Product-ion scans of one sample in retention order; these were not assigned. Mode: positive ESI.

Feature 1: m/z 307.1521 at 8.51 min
109.099, 22%
113.060, 18%
141.086, 16%
147.124, 15%
168.065, 15%
231.131, 20%
271.050, 18%
271.124, 21%
305.157, 17%
307.150, 100%

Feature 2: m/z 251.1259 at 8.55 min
125.079, 15%
127.071, 26%
159.027, 30%
195.096, 11%
238.990, 10%
251.126, 100%

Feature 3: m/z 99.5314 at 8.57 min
77.723, 100%

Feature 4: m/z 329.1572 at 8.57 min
111.042, 24%
113.058, 25%
133.068, 18%
181.077, 34%
197.077, 21%
211.171, 19%
307.052, 21%
307.222, 18%
326.973, 19%
329.155, 100%

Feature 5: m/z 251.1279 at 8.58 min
75.040, 24%
117.999, 25%
179.061, 17%
183.178, 13%
193.075, 14%
196.931, 23%
197.130, 23%
206.040, 22%
251.125, 100%

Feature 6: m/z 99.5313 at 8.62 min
90.524, 100%

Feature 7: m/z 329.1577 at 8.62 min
112.955, 23%
207.130, 20%
219.210, 17%
255.121, 21%
256.133, 15%
275.132, 19%
278.711, 20%
319.230, 22%
327.257, 19%
329.158, 100%

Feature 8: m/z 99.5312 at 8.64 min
97.009, 100%

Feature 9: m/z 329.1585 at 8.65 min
164.066, 15%
195.102, 13%
197.083, 13%
203.141, 15%
219.054, 11%
269.133, 11%
283.156, 11%
307.165, 11%
327.178, 13%
329.158, 100%

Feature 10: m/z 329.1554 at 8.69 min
133.975, 9%
136.990, 13%
183.066, 20%
260.991, 11%
293.212, 11%
295.185, 12%
327.176, 13%
327.207, 23%
327.266, 12%
329.156, 100%

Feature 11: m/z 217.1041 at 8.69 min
98.978, 16%
185.074, 15%
192.903, 13%
210.913, 22%
211.006, 10%
217.102, 100%

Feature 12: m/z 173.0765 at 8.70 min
100.986, 20%
131.997, 22%
155.061, 18%
173.079, 100%

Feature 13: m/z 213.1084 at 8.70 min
90.905, 11%
95.084, 16%
99.044, 16%
100.075, 3%
141.037, 9%
153.028, 11%
191.964, 12%
213.111, 100%

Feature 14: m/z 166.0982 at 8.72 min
96.071, 15%
125.989, 34%
143.997, 15%
147.080, 15%
150.087, 23%
166.095, 100%

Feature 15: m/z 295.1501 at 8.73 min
127.142, 18%
163.074, 21%
165.052, 17%
189.018, 17%
221.109, 17%
255.020, 17%
260.938, 23%
293.129, 27%
293.207, 30%
295.151, 100%

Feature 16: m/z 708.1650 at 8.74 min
225.058, 20%
301.059, 21%
371.101, 26%
372.105, 29%
373.108, 47%
374.100, 30%
375.089, 27%
431.081, 24%
579.992, 21%
708.167, 100%

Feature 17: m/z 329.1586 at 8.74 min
137.057, 23%
137.129, 17%
151.112, 17%
157.081, 19%
164.033, 17%
215.068, 15%
268.129, 19%
283.154, 15%
311.181, 18%
329.155, 100%

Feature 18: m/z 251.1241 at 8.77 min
137.094, 22%
156.901, 5%
191.136, 16%
196.132, 16%
204.925, 12%
206.035, 17%
249.183, 23%
251.127, 100%

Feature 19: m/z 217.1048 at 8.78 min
133.966, 7%
150.017, 6%
156.891, 9%
162.007, 9%
164.064, 11%
176.117, 7%
192.991, 9%
195.024, 11%
215.026, 8%
217.105, 100%

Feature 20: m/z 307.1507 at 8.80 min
115.063, 31%
123.119, 20%
169.042, 27%
207.120, 25%
261.153, 20%
288.049, 23%
291.186, 20%
305.168, 32%
305.243, 28%
307.152, 100%

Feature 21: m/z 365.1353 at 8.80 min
125.020, 3%
179.100, 3%
237.109, 3%
248.131, 4%
267.105, 4%
296.200, 4%
363.159, 4%
363.209, 5%
363.249, 6%
365.136, 100%

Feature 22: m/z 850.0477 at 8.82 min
246.915, 9%
294.101, 9%
299.928, 11%
355.067, 9%
371.118, 10%
675.977, 19%
808.000, 100%
808.995, 19%
809.036, 20%
850.051, 28%

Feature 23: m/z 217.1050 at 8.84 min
134.882, 4%
144.110, 12%
161.021, 12%
162.068, 10%
173.088, 10%
174.873, 8%
190.091, 21%
193.006, 12%
194.004, 16%
217.104, 100%

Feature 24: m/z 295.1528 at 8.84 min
80.948, 19%
91.056, 27%
153.119, 27%
175.057, 20%
239.000, 18%
260.034, 12%
263.024, 23%
293.136, 14%
293.186, 12%
295.152, 100%

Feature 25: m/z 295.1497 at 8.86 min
155.103, 22%
189.019, 40%
197.072, 29%
225.067, 22%
233.114, 30%
237.133, 23%
276.179, 24%
293.126, 36%
293.210, 21%
295.151, 100%

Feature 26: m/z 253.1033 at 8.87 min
124.041, 75%
165.090, 42%
181.037, 45%
194.090, 89%
195.088, 100%
203.019, 48%
219.031, 55%
219.138, 56%
236.158, 49%
237.139, 56%

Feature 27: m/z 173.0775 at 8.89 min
92.902, 20%
130.064, 13%
131.932, 18%
149.941, 11%
150.011, 7%
150.939, 11%
154.957, 9%
167.954, 13%
173.076, 100%

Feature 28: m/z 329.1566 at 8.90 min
127.077, 12%
138.065, 8%
169.092, 8%
183.067, 11%
255.120, 15%
293.218, 9%
303.074, 8%
327.180, 29%
327.243, 14%
329.158, 100%

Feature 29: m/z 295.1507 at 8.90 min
158.965, 20%
181.077, 17%
197.114, 23%
207.103, 18%
226.962, 18%
237.107, 18%
281.088, 16%
293.065, 18%
293.134, 19%
295.154, 100%

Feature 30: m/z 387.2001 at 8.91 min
125.139, 12%
209.084, 8%
218.169, 9%
223.077, 8%
241.040, 13%
267.126, 8%
370.312, 8%
385.220, 11%
385.247, 17%
387.196, 100%

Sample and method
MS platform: maXis
Study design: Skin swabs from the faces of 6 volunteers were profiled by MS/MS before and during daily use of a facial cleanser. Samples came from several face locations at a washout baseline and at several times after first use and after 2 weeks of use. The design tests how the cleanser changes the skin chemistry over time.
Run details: run type: blank
Study: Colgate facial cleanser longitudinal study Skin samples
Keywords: Facial cleanser, skin, temporal
